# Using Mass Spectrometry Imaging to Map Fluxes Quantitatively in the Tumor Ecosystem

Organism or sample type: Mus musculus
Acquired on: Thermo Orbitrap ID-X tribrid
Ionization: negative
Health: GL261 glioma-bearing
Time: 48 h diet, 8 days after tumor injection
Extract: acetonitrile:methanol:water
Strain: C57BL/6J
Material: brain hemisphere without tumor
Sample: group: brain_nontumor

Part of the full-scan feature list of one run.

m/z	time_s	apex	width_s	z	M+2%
78.918	200	2.1e4	13	-	-
92.024	200	1.1e4	7	-	-
129.018	200	9.1e3	7	-	-
173.009	200	7.5e3	24	-	-
147.030	200	7.3e3	9	-	-
192.089	200	6.1e3	9	-	-
140.919	200	5.9e3	7	-	-
102.020	200	4.0e3	20	-	-
117.928	200	3.7e3	9	-	-
93.019	200	3.5e3	7	-	-
363.094	200	2.1e3	20	-	-
115.041	200	2.0e3	14	-	-
455.085	200	1.7e3	60	-	-
93.001	202	2.3e4	7	-	-
78.918	202	1.3e4	5	-	-
191.086	202	5.9e3	9	-	-
142.917	202	5.2e3	13	-	-
193.092	202	5.2e3	9	-	-
169.849	202	4.2e3	15	-	-
454.299	202	3.0e3	51	-	-
252.936	202	2.1e3	9	-	-
154.947	203	3.0e4	9	-	-
80.916	203	2.0e4	7	-	-
454.308	203	1.9e4	38	-	-
165.019	203	1.9e4	13	1	-
199.092	203	1.1e4	9	-	-
270.946	203	9.8e3	13	-	-
272.944	203	9.7e3	13	-	-
155.002	203	6.3e3	9	-	-
135.028	203	5.2e3	13	-	-
190.082	203	4.8e3	9	-	-
116.927	203	4.8e3	9	-	-
112.984	203	4.6e3	84	-	-
167.851	203	3.0e3	15	-	-
252.884	203	2.3e3	11	-	-
254.933	203	2.2e3	9	-	-
192.089	205	9.9e3	9	-	-
254.698	205	9.1e3	36	-	-
147.030	205	8.9e3	11	-	-
144.975	205	8.2e3	9	-	-
99.926	205	7.7e3	13	-	-
102.020	205	5.3e3	9	-	-
194.096	205	5.3e3	16	-	-
193.062	205	5.0e3	18	-	-
190.052	205	4.4e3	11	-	-
98.025	205	3.9e3	7	-	-
500.325	205	3.8e3	13	-	-
135.050	205	2.6e3	20	-	-
163.061	205	2.0e3	18	-	-
96.977	207	2.6e4	22	-	-
173.009	207	1.2e4	7	-	-
157.123	207	9.8e3	15	-	-
88.040	207	6.2e3	18	-	-
708.348	207	5.7e3	15	-	-
732.029	207	5.5e3	31	-	-
171.139	207	4.7e3	58	-	-
189.079	207	4.1e3	13	-	-
74.991	207	3.3e3	24	-	-
171.103	207	2.5e3	27	-	-
142.051	207	2.0e3	47	-	-
199.092	209	2.6e4	13	-	-
83.025	209	1.5e4	158	-	-
121.029	209	7.6e3	29	-	-
83.014	209	4.2e3	16	-	-
117.019	209	3.1e3	16	-	-
105.044	209	2.3e3	48	-	-
97.041	209	1.6e3	46	-	-
126.905	211	2.7e4	97	-	-
130.931	211	9.2e3	18	-	-
94.983	211	9.0e3	7	-	-
140.986	211	7.8e3	29	-	-
452.339	211	5.8e3	46	1	-
94.984	211	5.2e3	7	-	-
101.061	211	4.9e3	15	-	-
130.023	211	4.5e3	55	-	-
173.957	211	3.8e3	15	-	-
482.255	211	3.7e3	75	-	-
148.040	211	3.4e3	16	-	-
115.040	211	2.7e3	35	-	-
115.076	211	2.6e3	31	-	-
732.699	211	2.3e3	36	-	-
129.092	211	1.9e3	25	-	-
438.323	213	2.0e4	46	-	-
194.906	213	1.2e4	13	-	-
193.072	213	5.2e3	15	-	-
344.035	213	5.1e3	47	-	-
130.087	213	4.2e3	80	-	-
731.697	213	4.2e3	31	3	-
245.097	213	3.7e3	13	-	-
275.935	213	3.1e3	29	-	-
142.998	213	3.1e3	11	-	-
197.958	213	2.7e3	31	-	-
347.822	213	2.0e3	29	-	-
93.973	213	2.0e3	15	-	-
723.690	213	1.9e3	29	-	-
160.949	213	1.9e3	36	-	-
198.088	213	1.8e3	13	-	-
236.005	214	3.1e4	57	1	-
293.176	214	1.5e4	35	1	-
424.307	214	1.2e4	27	1	-
157.123	214	1.2e4	20	-	-
144.975	214	9.5e3	9	-	-
117.929	214	6.1e3	15	-	-
169.098	214	5.0e3	42	-	-
233.030	214	4.1e3	69	-	-
227.202	214	3.8e3	71	1	-
121.041	214	3.4e3	67	-	-
315.023	214	3.4e3	29	-	-
255.032	214	3.2e3	15	3	-
819.611	214	3.2e3	20	1	-
791.581	214	2.7e3	18	1	-
148.040	214	2.6e3	11	-	-
154.087	214	2.5e3	11	-	-
514.673	214	2.4e3	49	2	-
335.902	214	2.4e3	29	-	-
95.025	214	2.1e3	72	-	-
161.045	214	1.9e3	33	-	-
202.079	214	1.8e3	29	-	-
310.902	214	1.7e3	31	-	-
159.066	214	1.7e3	27	-	-
285.022	214	1.7e3	44	-	-
124.040	214	1.6e3	47	-	-
85.030	216	1.7e4	113	-	-
276.932	216	1.4e4	27	-	-
722.352	216	1.1e4	31	3	-
198.954	216	1.0e4	33	-	-
190.036	216	1.0e4	18	1	-
235.954	216	9.7e3	29	-	-
232.925	216	9.6e3	25	-	-
129.018	216	9.2e3	11	-	-
336.898	216	9.1e3	29	-	-
237.125	216	9.1e3	75	-	-
123.902	216	8.1e3	27	-	-
145.014	216	7.5e3	15	-	-
100.986	216	5.5e3	24	-	-
93.019	216	5.0e3	24	-	-
723.354	216	4.8e3	40	-	-
99.020	216	4.2e3	22	-	-
253.218	216	3.6e3	57	-	-
125.900	216	3.2e3	25	-	-
185.022	216	3.0e3	20	-	-
129.056	216	3.0e3	64	-	-
168.050	216	2.9e3	40	-	-
292.892	216	2.6e3	24	-	-
162.982	216	2.4e3	80	-	-
236.001	216	2.1e3	36	-	-
460.274	216	2.1e3	24	-	-
721.683	216	1.7e3	15	-	-
338.895	216	1.6e3	26	-	-
515.680	216	1.6e3	47	-	-
112.985	218	3.4e4	62	-	-
270.812	218	6.8e3	163	-	-
173.496	218	5.6e3	18	-	-
96.985	218	5.4e3	24	-	-
426.269	218	5.0e3	24	1	-
155.947	218	4.6e3	24	-	-
338.037	218	4.6e3	11	-	-
149.045	218	4.4e3	7	-	-
116.934	218	3.2e3	57	-	-
174.955	218	3.0e3	29	-	-
156.944	218	2.9e3	25	-	-
732.364	218	2.8e3	29	-	-
239.140	218	2.8e3	46	-	-
394.296	218	2.5e3	26	-	-
242.025	218	2.3e3	62	-	-
356.099	218	2.0e3	11	-	-
521.733	218	1.8e3	26	-	-
188.032	218	1.7e3	15	-	-
114.020	218	1.7e3	29	-	-
101.024	220	2.0e4	124	-	-
71.014	220	1.0e4	42	-	-
142.998	220	4.8e3	18	-	-
132.929	220	4.5e3	38	-	-
98.025	220	4.2e3	26	-	-
143.108	220	3.8e3	62	-	-
114.934	220	3.0e3	51	-	-
277.931	220	2.2e3	27	-	-
364.286	220	1.6e3	27	-	-
87.009	222	7.2e3	29	-	-
88.040	222	6.9e3	13	-	-
114.936	222	6.8e3	89	-	-
102.020	222	5.8e3	16	-	-
522.238	222	4.3e3	31	1	-
337.898	222	2.7e3	26	-	-
347.025	222	2.6e3	22	-	-
414.876	222	2.3e3	27	-	-
236.105	222	2.2e3	64	-	-
173.082	222	2.1e3	16	-	-
221.155	222	2.0e3	66	-	-
348.157	222	2.0e3	9	-	-
241.217	222	1.8e3	77	-	-
132.029	222	1.7e3	40	-	-
99.009	223	2.8e4	40	-	-
173.009	223	2.6e4	33	-	-
194.906	223	2.0e4	11	-	-
91.031	223	1.1e4	13	-	-
426.273	223	1.0e4	27	1	-
144.975	223	9.5e3	9	-	-
155.002	223	7.1e3	22	-	-
92.022	223	6.8e3	15	-	-
